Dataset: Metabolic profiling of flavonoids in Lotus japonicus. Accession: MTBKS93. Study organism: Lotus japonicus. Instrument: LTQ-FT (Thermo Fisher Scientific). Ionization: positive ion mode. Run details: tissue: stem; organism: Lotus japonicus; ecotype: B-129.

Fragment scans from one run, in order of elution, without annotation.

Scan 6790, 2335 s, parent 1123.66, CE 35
strong (>30%): 1065.65 1066.61
medium (5-30%): 994.52 995.65 1067.62 1105.68 1106.65
weak (<5%): 1037.63 1095.65 1107.68

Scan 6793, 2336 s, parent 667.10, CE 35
strong (>30%): 510.18 635.26
medium (5-30%): 452.35 478.09 495.99 511.29 617.19 631.11 636.24
weak (<5%): 649.18

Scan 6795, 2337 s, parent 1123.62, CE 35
strong (>30%): 1065.64 1066.65
medium (5-30%): 994.59 995.57 1067.61 1105.69 1106.68
weak (<5%): 1037.68 1095.67 1107.77

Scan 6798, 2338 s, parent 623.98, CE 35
strong (>30%): 559.09 588.89
medium (5-30%): 311.23 323.08 523.18 541.15
weak (<5%): 325.24 505.09 560.06 589.98

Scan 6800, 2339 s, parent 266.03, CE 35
strong (>30%): 249.05

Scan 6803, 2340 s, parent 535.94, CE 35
strong (>30%): 342.88 518.82
medium (5-30%): 325.19 500.66 501.27 518.12

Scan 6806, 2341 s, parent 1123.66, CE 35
strong (>30%): 1065.65 1066.64
medium (5-30%): 994.57 1067.71 1105.64 1106.65
weak (<5%): 995.66 1037.60 1095.72 1107.76

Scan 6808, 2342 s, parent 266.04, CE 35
strong (>30%): 249.02

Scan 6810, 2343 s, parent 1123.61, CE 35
strong (>30%): 1065.63 1066.66
medium (5-30%): 994.58 1067.63 1105.63 1106.66 1107.64
weak (<5%): 995.61 1037.63 1095.66

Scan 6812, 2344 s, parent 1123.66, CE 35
strong (>30%): 1065.63 1066.63
medium (5-30%): 994.58 1067.64 1105.71 1106.72
weak (<5%): 995.61 1037.58 1095.58 1107.67

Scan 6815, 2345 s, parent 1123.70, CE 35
strong (>30%): 1065.59 1066.66
medium (5-30%): 994.60 1067.72 1105.60 1106.68
weak (<5%): 995.55 1037.60 1095.52 1107.77

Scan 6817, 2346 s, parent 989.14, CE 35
strong (>30%): 453.34 471.33 615.36 633.25
medium (5-30%): 407.31 425.23 441.26 470.71 629.22 650.98

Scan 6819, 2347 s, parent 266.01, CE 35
strong (>30%): 249.07

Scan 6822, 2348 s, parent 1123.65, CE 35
strong (>30%): 1065.62 1066.66
medium (5-30%): 994.60 1067.59 1105.63 1106.66 1107.77
weak (<5%): 995.63 1037.64 1095.61

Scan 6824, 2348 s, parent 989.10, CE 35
strong (>30%): 453.35 471.26 615.19 633.15
medium (5-30%): 407.44 425.31 435.39 629.25 651.10 791.29

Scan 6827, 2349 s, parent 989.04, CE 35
strong (>30%): 453.20 471.22 615.34 633.30
medium (5-30%): 407.29 425.34 441.31 489.15 629.27 791.24

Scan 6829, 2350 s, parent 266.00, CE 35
strong (>30%): 249.04

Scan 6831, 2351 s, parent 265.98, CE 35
strong (>30%): 249.08

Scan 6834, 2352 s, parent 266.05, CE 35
strong (>30%): 249.07

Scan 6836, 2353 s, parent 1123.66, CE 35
strong (>30%): 1065.59 1066.60
medium (5-30%): 994.56 1067.68 1105.67 1106.66
weak (<5%): 995.55 1037.61 1095.59 1107.71

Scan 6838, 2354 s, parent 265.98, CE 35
strong (>30%): 249.13

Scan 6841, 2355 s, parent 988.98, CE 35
strong (>30%): 453.26 471.20 615.29 633.27
medium (5-30%): 407.38 425.31 489.20 629.21 791.41 827.20

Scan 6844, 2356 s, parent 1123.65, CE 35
strong (>30%): 1065.64 1066.62
medium (5-30%): 994.62 995.69 1067.73 1105.67 1106.69 1107.74
weak (<5%): 863.42 1037.68

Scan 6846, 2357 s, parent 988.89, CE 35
strong (>30%): 453.26 471.22 615.32 633.14 826.80
medium (5-30%): 425.31 488.96 629.07 651.06 791.25

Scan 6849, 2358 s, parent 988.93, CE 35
strong (>30%): 453.19 471.30 615.24 633.08 826.93
medium (5-30%): 425.28 488.91 629.29 650.83 791.16

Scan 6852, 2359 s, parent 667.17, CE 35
strong (>30%): 635.19 636.21
medium (5-30%): 452.22 510.11
weak (<5%): 453.31 496.01 511.12 591.20 617.26 618.35

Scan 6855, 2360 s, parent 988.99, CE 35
strong (>30%): 453.30 471.18 615.23 633.21 827.02
medium (5-30%): 489.11 629.04 651.14 791.11 808.84

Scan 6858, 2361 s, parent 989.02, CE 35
strong (>30%): 453.35 471.26 615.36 633.19 826.87
medium (5-30%): 489.08 629.15 650.86 791.06 808.67

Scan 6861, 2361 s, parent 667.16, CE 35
strong (>30%): 635.22
medium (5-30%): 452.29 510.12 636.25
weak (<5%): 453.38 496.13 511.11 591.16 617.21 618.25

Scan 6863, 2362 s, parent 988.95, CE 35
strong (>30%): 453.24 471.19 615.20 633.11 826.99
medium (5-30%): 425.29 489.18 629.21 650.85 791.12
